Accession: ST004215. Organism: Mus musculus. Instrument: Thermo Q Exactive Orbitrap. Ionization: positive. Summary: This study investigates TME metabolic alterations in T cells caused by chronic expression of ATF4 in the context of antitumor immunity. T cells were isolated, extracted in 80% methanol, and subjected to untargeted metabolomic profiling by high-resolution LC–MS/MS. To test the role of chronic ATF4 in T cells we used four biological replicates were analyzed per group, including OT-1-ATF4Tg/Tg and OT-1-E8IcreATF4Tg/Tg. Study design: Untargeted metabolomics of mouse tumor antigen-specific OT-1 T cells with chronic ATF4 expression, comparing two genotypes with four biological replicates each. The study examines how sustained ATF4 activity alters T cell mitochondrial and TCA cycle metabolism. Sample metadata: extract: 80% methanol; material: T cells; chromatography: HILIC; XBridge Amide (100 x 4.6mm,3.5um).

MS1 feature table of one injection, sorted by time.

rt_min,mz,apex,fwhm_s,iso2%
10.36,164.1279,3.4e5,15,-
10.36,236.1488,2.3e5,32,-
10.36,393.2850,2.1e5,10,-
10.36,87.0440,1.7e5,18,-
10.36,166.0531,1.7e5,20,-
10.36,308.1051,1.4e5,10,-
10.36,178.1224,1.1e5,111,-
10.36,203.1136,8.0e4,17,-
10.36,120.1017,6.0e4,34,-
10.36,152.0471,5.9e4,37,-
10.36,126.0741,5.7e4,71,-
10.36,145.0971,5.2e4,157,-
10.36,72.0444,4.4e4,18,-
10.36,230.0784,4.0e4,10,-
10.36,148.0415,3.3e4,15,-
10.36,245.1128,3.0e4,27,-
10.36,163.1115,2.5e4,18,-
10.36,244.1289,2.5e4,23,-
10.38,86.0600,2.0e5,25,-
10.38,375.1976,5.0e4,15,-
10.38,84.0573,4.0e4,37,-
10.38,203.1023,3.7e4,18,-
10.38,362.0830,3.4e4,18,-
10.38,587.1742,3.3e4,10,-
10.38,77.0709,2.7e4,67,-
10.38,160.1079,2.7e4,8,-
10.38,289.1863,2.6e4,54,-
10.38,168.0910,2.4e4,67,-
10.38,137.0649,2.4e4,17,-
10.38,239.1486,2.2e4,18,-
10.41,127.0866,6.4e4,313,-
10.41,339.0767,4.6e4,27,-
10.41,336.0868,4.1e4,7,-
10.41,172.0794,3.5e4,13,-
10.41,142.1225,1.8e4,23,-
10.44,185.0321,2.9e5,20,-
10.44,207.9980,1.3e5,23,-
10.44,768.1197,8.4e4,12,-
10.44,355.0507,6.3e4,10,-
10.44,147.0840,6.3e4,13,-
10.44,138.1022,5.3e4,293,-
10.44,132.0863,5.0e4,13,-
10.44,195.0761,3.0e4,115,-
10.44,198.1234,3.0e4,54,-
10.44,153.0657,2.8e4,164,-
10.44,192.1016,2.8e4,19,-
10.44,102.0661,2.6e4,58,-
10.44,215.1024,2.5e4,13,-
10.44,197.0919,2.5e4,29,-
10.44,187.0302,2.2e4,18,-
10.44,216.1224,2.0e4,12,-
10.47,165.1020,7.8e4,220,-
10.47,169.0580,7.7e4,20,-
10.47,114.0913,7.1e4,18,-
10.47,223.9718,5.7e4,22,-
10.47,148.0736,3.8e4,30,-
10.47,341.0348,3.4e4,7,-
10.47,378.9904,2.8e4,8,-
10.47,213.1128,2.6e4,22,-
10.47,269.1070,2.5e4,8,-
10.49,193.9824,1.0e5,20,-
10.49,145.1083,7.6e4,12,-
10.49,582.0597,7.5e4,8,-
10.49,598.0339,5.0e4,8,-
10.49,209.9562,4.7e4,19,-
10.52,162.0758,1.8e5,27,-
10.52,178.0084,8.0e4,20,-
10.52,316.1625,4.6e4,20,-
10.52,431.3865,4.2e4,19,-
10.52,112.0756,2.6e4,25,-
10.52,212.1641,2.3e4,51,-
10.52,236.1390,2.1e4,10,-
10.52,118.0933,2.0e4,20,-
10.52,85.0841,1.9e4,17,-
10.52,183.1240,1.9e4,10,-
10.52,435.1107,1.8e4,12,-
10.55,167.1177,1.2e5,343,-
10.55,145.1335,8.8e4,226,-
10.55,103.1229,5.4e4,83,-
10.55,208.1077,4.7e4,96,-
10.55,152.0705,4.7e4,417,-
10.55,191.0401,4.3e4,10,-
10.55,195.1489,2.8e4,13,-
10.55,161.1071,2.7e4,99,-
10.55,222.9879,2.4e4,8,-
10.55,160.9014,2.3e4,10,-
10.55,144.9820,2.3e4,59,-
10.55,308.2173,2.2e4,32,-
10.55,152.0816,2.2e4,56,-
10.55,118.0715,2.2e4,15,-
10.58,207.0141,6.9e4,12,-
10.58,141.1021,6.4e4,278,-
10.58,165.9876,3.8e4,19,-
10.58,151.1227,3.7e4,135,-
10.58,147.0699,3.5e4,12,-
10.58,150.0135,3.0e4,25,-
10.58,152.1433,2.9e4,32,-
10.58,178.1336,2.9e4,39,-
10.58,201.1231,2.4e4,17,-
10.58,143.1177,2.3e4,46,-
10.58,175.1310,2.1e4,20,-
10.61,151.0865,6.0e4,307,-
10.61,132.1129,5.4e4,44,-
10.61,166.0933,3.7e4,22,-
10.61,83.0628,3.4e4,34,-
10.61,111.0916,2.7e4,54,-
10.61,181.1081,2.4e4,29,-
10.61,222.1233,1.8e4,15,-
10.64,375.1138,1.8e5,10,-
10.64,139.0863,8.2e4,310,-
10.64,137.0706,4.6e4,88,-
10.64,348.0170,3.8e4,17,-
10.64,363.9913,3.6e4,15,-
10.64,183.1491,2.6e4,93,-
10.64,202.1435,2.4e4,49,-
10.64,200.1279,2.3e4,56,-
10.64,174.0759,1.9e4,22,-
10.66,385.1281,1.1e5,20,-
10.66,133.0544,6.4e4,19,-
10.66,168.0766,2.6e4,54,-
10.66,168.0923,2.4e4,41,-
10.66,215.1024,2.2e4,19,-
10.66,190.1435,1.8e4,20,-
10.69,561.0806,6.0e4,10,-
10.69,166.0801,4.3e4,32,-
10.72,630.0689,1.5e5,24,-
10.72,646.0427,1.4e5,24,-
10.72,88.0393,1.0e5,20,-
10.72,713.1287,6.2e4,8,-
10.72,741.1213,3.1e4,8,-
10.72,683.9972,2.7e4,19,-
10.72,175.1188,2.4e4,27,-
10.75,740.1402,1.4e5,12,-
10.75,133.0553,9.7e4,15,-
10.75,133.0648,9.1e4,20,-
10.75,150.1122,9.1e4,94,-
10.75,668.0246,6.4e4,24,-
10.75,157.0605,6.0e4,30,-
10.75,285.2167,5.9e4,22,-
10.75,204.0861,5.4e4,20,-
10.75,74.0235,4.5e4,25,-
10.75,762.1201,3.4e4,15,-
10.75,173.0146,3.1e4,8,-
10.75,133.0688,2.7e4,39,-
10.78,171.0164,4.5e5,12,-
10.78,155.0425,1.6e5,15,-
10.78,116.0343,1.0e5,20,-
10.78,132.1190,9.1e4,17,-
10.78,132.1426,3.7e4,86,-
10.80,132.0968,3.1e5,19,-
10.80,87.0552,2.3e5,19,-
10.80,177.0244,2.0e5,24,-
10.80,348.0695,1.5e5,20,-
10.80,257.1855,1.4e5,20,-
10.80,134.0574,9.7e4,17,-
10.80,309.0775,4.5e4,12,-
10.80,125.0425,2.2e4,39,-
10.80,104.0528,2.0e4,44,-
10.80,85.0759,2.0e4,37,-
10.83,192.9984,3.4e5,24,-
10.83,76.0756,2.9e5,20,-
10.83,208.9722,9.4e4,27,-
10.83,325.0512,4.3e4,10,-
10.83,133.0675,4.0e4,22,-
10.83,166.0932,3.7e4,19,-
10.83,363.0069,3.5e4,19,-
10.83,85.0840,2.6e4,31,-
10.83,105.0698,2.4e4,58,-
10.83,176.1279,2.1e4,24,-
10.83,189.1020,1.9e4,17,-
10.86,238.0446,1.6e5,14,-
10.86,181.1332,1.3e5,343,-
10.86,214.0584,7.6e4,17,-
10.86,347.0332,5.0e4,12,-
10.86,222.1122,4.3e4,93,-
10.86,260.0267,3.0e4,8,-
10.86,194.9965,2.3e4,8,-
10.86,194.0921,2.0e4,32,-
10.86,130.1227,2.0e4,27,-
10.86,198.1316,2.0e4,17,-
10.89,132.0969,3.5e5,31,-
10.89,375.1138,1.5e5,8,-
10.89,271.2012,1.1e5,19,-
10.89,133.0558,1.0e5,17,-
10.89,254.0185,1.0e5,14,-
10.89,257.9323,8.6e4,8,-
10.89,198.0523,4.5e4,15,-
10.89,276.0003,4.3e4,12,-
10.89,166.0789,4.3e4,81,-
10.89,274.9588,4.1e4,7,-
10.89,652.0508,3.8e4,20,-
10.89,212.1391,2.7e4,44,-
10.89,65.0192,2.4e4,64,-
10.92,146.1589,6.1e4,34,-
10.92,205.0816,5.7e4,22,-
10.92,113.0708,5.3e4,308,-
10.92,118.0920,3.8e4,105,-
10.92,167.0482,3.0e4,32,-
10.92,342.1804,2.1e4,31,-
10.97,176.1028,4.0e5,19,-
